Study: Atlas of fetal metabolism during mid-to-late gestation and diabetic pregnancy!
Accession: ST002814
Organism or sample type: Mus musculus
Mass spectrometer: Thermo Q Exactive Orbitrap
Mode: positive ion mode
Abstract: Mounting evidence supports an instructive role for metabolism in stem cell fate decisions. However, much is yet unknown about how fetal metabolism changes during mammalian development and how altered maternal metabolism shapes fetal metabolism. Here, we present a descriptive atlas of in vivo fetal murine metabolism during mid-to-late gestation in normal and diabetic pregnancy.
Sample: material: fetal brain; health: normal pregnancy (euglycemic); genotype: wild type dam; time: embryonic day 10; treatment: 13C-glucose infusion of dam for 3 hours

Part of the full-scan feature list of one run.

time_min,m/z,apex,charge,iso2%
25.85,199.0965,4.0e3,-,-
25.91,171.1713,1.4e4,-,-
25.91,247.2259,4.3e3,-,-
25.91,309.1799,4.1e3,-,-
26.03,245.2103,4.1e3,-,-
26.03,199.1325,3.7e3,-,-
26.03,254.1493,3.6e3,-,-
26.09,212.0591,3.0e4,-,-
26.09,104.0593,4.1e3,-,-
26.15,212.0112,3.2e4,-,-
26.15,194.1536,7.9e3,-,-
26.15,175.1074,3.7e3,-,-
26.21,104.0824,4.7e3,-,-
26.21,155.0812,4.4e3,-,-
26.27,212.0625,3.1e4,-,-
26.27,251.1269,4.8e3,-,-
26.33,171.0898,7.4e3,-,-
26.33,214.2163,6.4e3,-,-
26.39,186.2214,4.1e4,1,-
26.39,200.2369,1.2e4,-,-
26.39,341.2171,4.9e3,-,-
26.39,278.0836,4.4e3,-,-
26.39,180.1128,4.0e3,-,-
26.39,422.1836,3.9e3,-,-
26.39,538.0117,3.7e3,-,-
26.45,158.1901,4.0e4,1,-
26.45,154.9900,1.7e4,-,-
26.45,174.1850,6.9e3,-,-
26.45,213.1954,6.2e3,-,-
26.45,452.3933,4.8e3,-,-
26.45,139.0751,4.2e3,-,-
26.45,198.1487,4.1e3,-,-
26.45,209.1531,4.1e3,-,-
26.50,91.0546,4.5e3,-,-
26.50,410.1829,4.2e3,-,-
26.50,331.1851,3.8e3,-,-
26.50,113.0599,3.8e3,-,-
26.56,241.1791,4.4e3,-,-
26.56,287.2209,4.2e3,-,-
26.56,166.0497,4.0e3,-,-
